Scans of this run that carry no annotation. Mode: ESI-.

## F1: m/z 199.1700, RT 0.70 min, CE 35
58.993 15
68.991 3
68.994 15
71.939 3
94.113 3
114.129 3
128.996 47
137.097 4
155.107 4
179.981 4
199.170 100

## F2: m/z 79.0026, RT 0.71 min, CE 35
60.992 100

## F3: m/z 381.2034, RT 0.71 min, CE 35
87.044 27
91.075 5
91.080 7
132.940 5
140.849 5
206.260 5
237.124 100
249.842 5

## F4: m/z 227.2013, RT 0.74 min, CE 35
59.013 4
91.078 6
227.202 100

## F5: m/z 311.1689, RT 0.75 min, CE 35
60.992 6
91.075 7
91.080 8
183.012 14
242.853 6
311.169 100

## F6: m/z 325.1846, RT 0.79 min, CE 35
50.650 7
60.466 8
91.076 10
105.101 9
214.357 9
225.363 9
228.671 9
270.561 9
325.185 100

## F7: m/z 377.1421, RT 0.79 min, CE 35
91.078 11
166.054 100
241.181 4
261.146 5

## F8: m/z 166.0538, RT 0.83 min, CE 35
68.995 3
79.956 39
80.964 4
166.054 100

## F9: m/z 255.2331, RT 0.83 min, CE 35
54.004 1
91.079 1
255.233 100

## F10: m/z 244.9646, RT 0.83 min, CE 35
51.922 78
57.033 100
138.841 86
154.119 71

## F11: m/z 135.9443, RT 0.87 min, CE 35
109.941 100
135.944 65

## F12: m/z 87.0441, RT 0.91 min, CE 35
62.991 1
84.140 1
87.044 100

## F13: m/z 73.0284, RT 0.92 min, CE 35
58.569 1
68.544 1
73.028 100

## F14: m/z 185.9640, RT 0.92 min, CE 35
60.992 100
61.995 46
75.890 37
83.930 32
113.027 36
115.961 59
135.063 35
162.795 45

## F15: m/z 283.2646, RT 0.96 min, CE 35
66.042 2
91.077 5
155.141 3
283.264 100

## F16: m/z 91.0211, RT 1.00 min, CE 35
74.990 100
75.961 15
91.021 18

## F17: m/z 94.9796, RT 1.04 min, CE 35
76.969 100
94.980 38

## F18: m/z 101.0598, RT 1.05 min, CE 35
56.995 1
60.992 2
101.060 100

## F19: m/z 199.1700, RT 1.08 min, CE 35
58.993 8
68.995 11
91.079 4
128.996 33
137.096 4
138.156 3
146.987 7
155.108 4
194.136 3
199.170 100

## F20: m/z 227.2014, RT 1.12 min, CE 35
57.980 3
73.029 4
176.039 3
219.123 3
227.202 100

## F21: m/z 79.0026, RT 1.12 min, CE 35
60.992 100

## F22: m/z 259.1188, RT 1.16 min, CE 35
71.013 28
87.008 100
91.078 71
97.065 51
139.076 39
221.081 33
259.121 59

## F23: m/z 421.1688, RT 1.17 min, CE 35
58.039 5
58.948 4
76.027 5
91.075 6
91.079 13
134.132 6
166.054 100
226.948 6

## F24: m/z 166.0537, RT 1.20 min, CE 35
68.995 3
79.956 36
80.964 4
166.054 100

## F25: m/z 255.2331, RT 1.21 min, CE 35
91.077 1
255.233 100

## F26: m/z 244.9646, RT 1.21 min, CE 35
57.034 100
127.060 71
156.931 81
187.024 90
221.942 79

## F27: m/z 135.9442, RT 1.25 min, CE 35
109.941 100
135.944 70

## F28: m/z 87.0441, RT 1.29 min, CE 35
56.790 1
66.174 1
79.646 1
87.044 100

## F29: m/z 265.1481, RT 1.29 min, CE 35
70.033 10
78.889 12
91.079 15
96.959 100
132.993 11
166.054 23
265.148 95

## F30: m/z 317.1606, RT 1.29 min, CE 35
87.008 100
91.078 89
207.229 49
235.018 48
317.164 57

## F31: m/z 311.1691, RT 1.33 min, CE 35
60.992 9
69.920 6
112.078 6
154.947 7
183.011 13
311.169 100

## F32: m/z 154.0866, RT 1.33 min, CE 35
56.008 14
61.041 14
85.003 16
111.044 20
154.087 100

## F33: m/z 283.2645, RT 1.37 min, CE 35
221.185 3
283.265 100

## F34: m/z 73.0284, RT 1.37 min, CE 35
53.304 1
65.955 1
71.349 1
73.028 100

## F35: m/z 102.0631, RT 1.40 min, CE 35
60.992 62
102.063 100

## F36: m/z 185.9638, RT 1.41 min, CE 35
60.009 44
60.992 100
61.996 47
125.096 59

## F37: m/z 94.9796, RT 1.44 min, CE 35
76.969 100
94.980 38

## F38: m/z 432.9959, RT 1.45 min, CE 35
60.992 100
91.076 7

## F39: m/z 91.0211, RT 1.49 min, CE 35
74.990 100
75.961 14
91.021 19

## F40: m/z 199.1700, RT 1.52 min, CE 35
57.033 2
58.993 8
68.994 13
91.080 3
128.996 43
146.987 3
155.107 4
199.170 100

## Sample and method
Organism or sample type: Mus musculus
Instrument: Thermo Q Exactive Orbitrap
Run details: treatment: IL-2 and IL-15 stimulation; material: primary NK cells from spleen
Study: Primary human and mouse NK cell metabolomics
